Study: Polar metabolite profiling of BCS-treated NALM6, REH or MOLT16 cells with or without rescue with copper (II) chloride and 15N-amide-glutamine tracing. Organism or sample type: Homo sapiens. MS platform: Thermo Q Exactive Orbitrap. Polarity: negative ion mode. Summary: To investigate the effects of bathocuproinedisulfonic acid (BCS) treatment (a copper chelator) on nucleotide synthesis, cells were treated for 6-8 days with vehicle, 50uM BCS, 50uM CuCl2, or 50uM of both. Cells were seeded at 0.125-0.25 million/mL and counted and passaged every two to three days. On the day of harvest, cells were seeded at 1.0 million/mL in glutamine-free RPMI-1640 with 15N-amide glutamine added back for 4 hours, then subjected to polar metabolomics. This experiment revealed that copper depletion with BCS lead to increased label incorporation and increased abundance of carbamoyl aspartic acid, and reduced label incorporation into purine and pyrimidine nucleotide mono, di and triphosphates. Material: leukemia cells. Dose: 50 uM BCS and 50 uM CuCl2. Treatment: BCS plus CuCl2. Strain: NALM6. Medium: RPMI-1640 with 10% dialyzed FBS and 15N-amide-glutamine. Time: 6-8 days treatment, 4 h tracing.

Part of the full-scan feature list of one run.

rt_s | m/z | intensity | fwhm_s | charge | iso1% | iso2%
355 | 380.986 | 4.6e6 | 3 | - | - | -
355 | 167.006 | 4.4e6 | 23 | - | - | -
355 | 245.982 | 4.4e6 | 3 | - | - | -
355 | 130.089 | 3.9e6 | 12 | - | - | -
355 | 244.974 | 3.3e6 | 3 | - | - | -
355 | 230.982 | 3.2e6 | 8 | - | - | -
359 | 260.991 | 2.3e8 | 3 | 1 | 13 | 8
359 | 259.979 | 1.4e8 | 8 | - | - | -
364 | 229.987 | 1.0e8 | 4 | 1 | 12 | 14
364 | 350.976 | 6.8e7 | 3 | 1 | 15 | 9
364 | 228.013 | 9.4e6 | 4 | 1 | 16 | 11
364 | 129.021 | 8.8e6 | 7 | - | - | -
364 | 242.982 | 7.3e6 | 4 | 1 | 12 | -
364 | 272.003 | 3.2e6 | 5 | - | - | -
365 | 394.965 | 1.4e9 | 3 | 1 | 18 | 9
365 | 306.986 | 2.4e8 | 4 | 1 | 12 | 9
365 | 276.988 | 1.5e7 | 3 | - | - | -
365 | 426.938 | 1.2e7 | 3 | 1 | 18 | 14
365 | 362.993 | 7.6e6 | 3 | - | - | -
365 | 335.017 | 6.2e6 | 4 | - | - | -
365 | 380.986 | 5.1e6 | 4 | - | - | -
365 | 586.993 | 4.3e6 | 3 | - | - | -
365 | 367.007 | 3.4e6 | 4 | - | - | -
365 | 257.982 | 1.4e9 | 4 | 1 | 13 | 12
365 | 273.977 | 2.7e7 | 5 | 1 | 13 | 9
365 | 275.980 | 2.6e7 | 5 | - | - | -
365 | 303.975 | 2.4e7 | 4 | 1 | 15 | 7
365 | 138.003 | 2.2e7 | 10 | - | - | -
365 | 232.974 | 1.2e7 | 4 | - | - | -
365 | 261.981 | 1.2e7 | 4 | 1 | 11 | -
365 | 233.982 | 1.2e7 | 4 | 1 | 12 | 11
365 | 213.993 | 1.1e7 | 6 | - | - | -
365 | 364.991 | 1.0e7 | 4 | 1 | 18 | -
365 | 277.944 | 8.4e6 | 4 | - | - | -
365 | 274.001 | 8.1e6 | 3 | 1 | 11 | -
365 | 227.006 | 7.6e6 | 4 | - | - | -
365 | 245.982 | 6.6e6 | 4 | - | - | -
365 | 154.964 | 6.1e6 | 6 | - | - | -
365 | 217.987 | 5.9e6 | 6 | - | - | -
365 | 124.996 | 5.8e6 | 6 | - | - | -
365 | 216.979 | 5.1e6 | 6 | - | - | -
365 | 135.988 | 4.6e6 | 6 | - | - | -
365 | 121.001 | 4.6e6 | 6 | - | - | -
365 | 244.974 | 3.9e6 | 4 | - | - | -
365 | 245.972 | 3.7e6 | 4 | - | - | -
365 | 201.993 | 3.6e6 | 6 | - | - | -
365 | 230.982 | 3.5e6 | 4 | - | - | -
365 | 151.982 | 3.3e6 | 9 | - | - | -
368 | 258.978 | 3.7e6 | 11 | - | - | -
368 | 790.938 | 2.8e8 | 12 | - | - | -
368 | 792.936 | 6.1e7 | 10 | - | - | -
368 | 276.988 | 2.5e7 | 3 | - | - | -
368 | 309.985 | 4.0e6 | 3 | - | - | -
368 | 277.995 | 3.6e6 | 3 | - | - | -
368 | 586.993 | 3.5e6 | 3 | - | - | -
370 | 350.976 | 5.4e7 | 3 | 1 | 13 | 1
371 | 364.991 | 8.3e6 | 3 | 1 | 19 | -
371 | 277.944 | 7.2e6 | 3 | - | - | -
371 | 394.965 | 1.3e9 | 3 | 1 | 20 | 8
371 | 306.986 | 2.8e8 | 3 | 1 | 12 | 9
371 | 260.993 | 1.1e7 | 6 | - | - | -
371 | 275.014 | 8.5e6 | 3 | - | - | -
371 | 362.994 | 7.6e6 | 3 | - | - | -
371 | 261.981 | 6.5e6 | 3 | - | - | -
371 | 335.017 | 5.5e6 | 3 | - | - | -
371 | 380.986 | 4.5e6 | 3 | 1 | 15 | -
371 | 242.982 | 3.8e6 | 3 | - | - | -
371 | 269.040 | 3.6e6 | 3 | - | - | -
371 | 367.007 | 3.5e6 | 7 | - | - | -
374 | 394.965 | 2.0e9 | 4 | 1 | 18 | 8
374 | 306.986 | 3.4e8 | 7 | 1 | 12 | 8
374 | 153.998 | 2.2e8 | 18 | 1 | 7 | 5
374 | 276.988 | 2.9e7 | 7 | - | - | -
374 | 391.034 | 1.7e7 | 4 | 1 | 10 | -
374 | 362.993 | 1.3e7 | 6 | 1 | 14 | -
374 | 275.014 | 1.3e7 | 6 | 1 | 11 | 6
374 | 586.993 | 6.9e6 | 6 | 1 | 23 | -
374 | 124.000 | 6.3e6 | 19 | - | - | -
374 | 594.979 | 5.3e6 | 7 | - | - | -
374 | 409.044 | 4.0e6 | 4 | - | - | -
374 | 390.038 | 3.8e6 | 4 | - | - | -
374 | 398.956 | 3.3e6 | 7 | - | - | -
377 | 260.991 | 1.5e8 | 3 | 1 | 13 | 9
377 | 143.000 | 8.0e6 | 9 | - | - | -
378 | 213.993 | 6.2e6 | 7 | 1 | 11 | 24
380 | 138.987 | 1.1e8 | 9 | - | - | -
380 | 197.988 | 9.1e7 | 9 | - | - | -
380 | 173.010 | 7.8e6 | 4 | - | - | -
380 | 233.031 | 3.6e6 | 6 | 1 | 14 | -
380 | 272.002 | 3.5e6 | 6 | - | - | -
381 | 350.975 | 7.3e7 | 4 | 1 | 13 | 8
384 | 394.966 | 6.7e8 | 3 | - | - | -
384 | 257.982 | 6.1e8 | 3 | - | - | -
386 | 364.991 | 8.6e6 | 6 | - | - | -
386 | 274.000 | 4.0e6 | 8 | - | - | -
389 | 260.990 | 8.2e7 | 4 | 1 | 14 | -
390 | 350.976 | 5.8e7 | 5 | - | - | -
390 | 153.998 | 3.4e7 | 4 | - | - | -
390 | 352.971 | 5.1e6 | 4 | - | - | -
390 | 277.944 | 4.1e6 | 6 | - | - | -
